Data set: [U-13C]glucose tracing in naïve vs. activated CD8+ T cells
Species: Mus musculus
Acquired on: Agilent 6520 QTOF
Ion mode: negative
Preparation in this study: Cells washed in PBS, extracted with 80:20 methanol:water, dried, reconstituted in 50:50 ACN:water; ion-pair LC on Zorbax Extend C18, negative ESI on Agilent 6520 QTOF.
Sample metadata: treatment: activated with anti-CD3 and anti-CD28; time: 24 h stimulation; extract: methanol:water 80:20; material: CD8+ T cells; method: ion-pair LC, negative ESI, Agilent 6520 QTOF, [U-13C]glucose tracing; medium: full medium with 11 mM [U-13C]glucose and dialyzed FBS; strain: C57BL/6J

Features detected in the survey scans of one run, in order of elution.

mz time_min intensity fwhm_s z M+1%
997.328 6.26 2.9e3 4 1 20
1133.803 6.26 2.8e3 10 - -
1167.298 6.26 2.2e3 10 - -
958.819 6.26 1.5e3 4 - -
1201.288 6.26 2.3e3 10 - -
1196.775 6.26 1.5e3 4 1 63
1235.786 6.27 1.3e3 7 - -
658.893 6.28 2.2e3 4 - -
1303.272 6.29 1.6e3 11 - -
997.345 6.30 2.4e3 2 - -
1033.988 6.31 4.6e3 5 1 25
890.359 6.31 1.4e3 3 1 61
958.347 6.31 1.2e3 2 - -
308.917 6.32 1.7e3 6 - -
955.971 6.32 1.7e3 4 1 24
851.887 6.32 1.7e3 3 - -
443.962 6.32 1.2e3 2 - -
783.898 6.33 2.0e3 4 - -
987.862 6.33 1.5e3 2 - -
715.911 6.33 1.9e3 3 - -
647.926 6.33 1.7e3 2 - -
919.869 6.33 1.7e3 3 - -
375.979 6.33 1.2e3 3 - -
1135.940 6.33 1.2e3 1 1 74
114.055 6.34 4.4e3 3 1 14
794.983 6.34 3.5e3 2 - -
659.003 6.34 3.3e3 1 - -
579.938 6.34 1.6e3 3 - -
251.099 6.34 1.4e3 2 - -
862.972 6.34 4.0e3 1 - -
930.957 6.34 3.8e3 1 - -
998.946 6.34 3.2e3 1 - -
1134.922 6.34 2.6e3 2 - -
387.075 6.34 2.0e3 1 - -
795.968 6.34 1.6e3 1 - -
319.085 6.34 1.5e3 2 - -
523.987 6.34 1.5e3 4 - -
511.951 6.34 1.4e3 3 - -
1474.854 6.34 1.3e3 2 - -
964.412 6.34 1.2e3 1 2 77
1100.904 6.34 1.2e3 1 1 53
726.992 6.35 3.4e3 1 - -
1066.934 6.35 2.9e3 2 - -
455.058 6.35 2.3e3 3 - -
1270.889 6.35 2.0e3 2 1 43
931.945 6.35 1.8e3 2 - -
591.982 6.35 1.8e3 3 - -
930.406 6.35 1.5e3 3 - -
727.964 6.35 1.6e3 2 - -
1303.828 6.35 1.2e3 3 - -
1133.861 6.35 4.6e3 4 - -
1201.849 6.35 4.0e3 3 - -
1269.837 6.35 2.8e3 3 - -
1065.345 6.35 2.3e3 2 - -
963.886 6.35 2.2e3 3 - -
1099.864 6.35 2.0e3 2 - -
1167.851 6.35 1.5e3 2 - -
1100.382 6.35 1.3e3 3 - -
929.367 6.36 3.7e3 3 - -
963.362 6.36 3.2e3 2 - -
997.354 6.36 3.0e3 2 - -
827.383 6.36 2.9e3 3 - -
1031.345 6.36 2.8e3 2 - -
1337.823 6.36 2.4e3 2 - -
1405.808 6.36 1.9e3 2 - -
1201.313 6.36 1.9e3 1 - -
1371.822 6.36 1.3e3 1 - -
1167.320 6.36 2.0e3 2 - -
1337.282 6.36 1.5e3 2 - -
1235.313 6.36 1.5e3 2 - -
1132.801 6.37 4.9e3 2 - -
758.869 6.37 4.7e3 2 - -
1200.789 6.37 3.5e3 2 - -
1268.780 6.37 3.1e3 2 - -
1030.819 6.37 2.8e3 1 - -
1098.812 6.37 2.2e3 2 - -
1336.766 6.37 1.9e3 2 - -
1234.784 6.37 1.9e3 1 - -
1166.796 6.37 1.7e3 2 - -
1404.753 6.37 1.4e3 2 - -
759.374 6.37 1.4e3 2 - -
1410.785 6.37 1.2e3 2 - -
894.846 6.37 4.9e3 2 - -
962.834 6.37 3.6e3 2 - -
590.902 6.37 2.4e3 3 - -
318.953 6.37 2.3e3 5 - -
968.852 6.37 2.2e3 1 - -
1104.831 6.37 1.8e3 1 - -
1302.776 6.37 1.2e3 1 - -
1478.250 6.37 1.2e3 1 - -
1070.323 6.37 3.0e3 2 - -
1206.298 6.37 2.5e3 2 - -
1002.847 6.37 2.0e3 2 - -
1240.293 6.37 1.8e3 2 - -
1070.830 6.37 1.7e3 2 - -
1342.278 6.37 1.3e3 1 - -
900.355 6.38 4.5e3 2 1 30
934.350 6.38 4.2e3 2 - -
1104.319 6.38 3.0e3 2 - -
798.374 6.38 2.8e3 2 - -
1172.307 6.38 2.5e3 2 - -
1138.315 6.38 2.3e3 2 - -
114.990 6.38 2.1e3 21 - -
1274.290 6.38 1.9e3 1 1 64
900.875 6.38 1.9e3 2 1 25
934.854 6.38 1.9e3 2 - -
866.873 6.38 1.6e3 2 2 61
1308.284 6.38 1.5e3 2 2 87
1002.338 6.38 4.5e3 1 - -
866.360 6.38 4.4e3 2 1 23
1279.798 6.38 4.2e3 2 1 37
832.366 6.38 3.9e3 2 1 22
968.344 6.38 3.8e3 2 1 28
1036.332 6.38 3.3e3 2 2 64
1041.845 6.38 3.0e3 2 - -
1109.832 6.38 2.8e3 2 1 35
1415.772 6.38 2.4e3 2 1 47
1177.820 6.38 2.1e3 2 1 45
1245.805 6.38 1.9e3 2 1 51
900.858 6.38 1.8e3 2 2 74
1042.359 6.38 1.7e3 2 - -
1110.333 6.38 1.7e3 2 1 29
1313.793 6.38 1.5e3 2 1 58
1381.784 6.38 1.5e3 1 1 61
1008.355 6.38 1.4e3 1 2 186
832.868 6.38 1.4e3 2 2 61
974.364 6.38 1.4e3 1 2 82
1449.776 6.38 1.4e3 2 1 59
1144.325 6.38 1.4e3 2 - -
1551.755 6.38 1.3e3 2 - -
1387.296 6.38 1.2e3 2 1 46
973.857 6.39 3.5e3 2 1 33
905.867 6.39 3.3e3 2 1 26
601.920 6.39 2.7e3 3 - -
1494.782 6.39 2.0e3 2 - -
1042.346 6.39 1.6e3 2 - -
1251.317 6.39 1.6e3 2 - -
1319.307 6.39 1.4e3 2 1 49
1212.326 6.39 1.4e3 2 2 146
1353.300 6.39 1.3e3 2 - -
837.882 6.39 1.2e3 2 - -
328.976 6.39 2.6e3 1 - -
1324.836 6.39 1.2e3 2 1 58
940.374 6.39 1.7e3 2 - -
1222.829 6.40 4.5e3 2 1 32
1290.818 6.40 3.6e3 2 1 41
1358.805 6.40 2.8e3 2 - -
1426.793 6.40 2.8e3 2 1 39
1047.353 6.40 2.2e3 2 1 38
1149.333 6.40 2.2e3 2 - -
1013.358 6.40 2.2e3 2 2 62
979.366 6.40 2.0e3 2 1 39
1081.343 6.40 2.0e3 2 - -
1183.327 6.40 1.8e3 2 1 43
941.859 6.40 1.5e3 2 - -
198.048 6.40 1.5e3 1 - -
1120.851 6.40 1.4e3 2 1 60
1285.308 6.40 1.3e3 2 - -
1573.798 6.40 1.2e3 2 - -
1301.839 6.40 2.0e3 3 - -
1437.814 6.40 1.8e3 2 1 42
1505.798 6.40 1.6e3 1 1 54
961.900 6.41 4.5e3 2 - -
1029.888 6.41 3.9e3 2 1 28
1097.873 6.41 3.5e3 2 1 37
1165.862 6.41 2.9e3 2 - -
1369.824 6.41 2.2e3 2 1 46
1052.864 6.41 1.7e3 2 - -
1176.883 6.41 1.4e3 2 - -
1312.861 6.41 1.4e3 1 - -
893.911 6.41 4.7e3 2 1 24
689.948 6.41 4.3e3 2 1 23
621.962 6.41 4.2e3 2 - -
1045.008 6.41 2.2e3 3 - -
1108.894 6.41 1.9e3 1 - -
1040.906 6.41 1.7e3 2 - -
972.918 6.41 1.7e3 1 - -
1244.864 6.41 1.5e3 1 - -
757.938 6.41 4.8e3 1 1 27
553.975 6.41 4.2e3 2 - -
485.988 6.41 3.1e3 1 - -
418.000 6.41 2.5e3 1 - -
904.932 6.41 1.9e3 2 - -
836.947 6.41 1.6e3 1 - -
186.088 6.42 3.4e3 2 - -
295.063 6.42 1.8e3 2 - -
227.077 6.42 1.3e3 2 - -
110.985 6.42 4.4e3 2 - -
181.969 6.42 3.2e3 2 - -
178.973 6.42 2.5e3 2 - -
336.928 6.42 1.2e3 2 - -
268.944 6.43 1.4e3 2 - -
238.930 6.43 3.3e3 3 - -
308.918 6.43 1.2e3 1 - -
453.922 6.43 3.2e3 3 - -
442.895 6.43 3.0e3 2 - -
188.000 6.43 1.4e3 2 - -
860.848 6.44 4.6e3 2 1 45
102.956 6.44 4.5e3 3 - -
510.881 6.44 3.7e3 2 - -
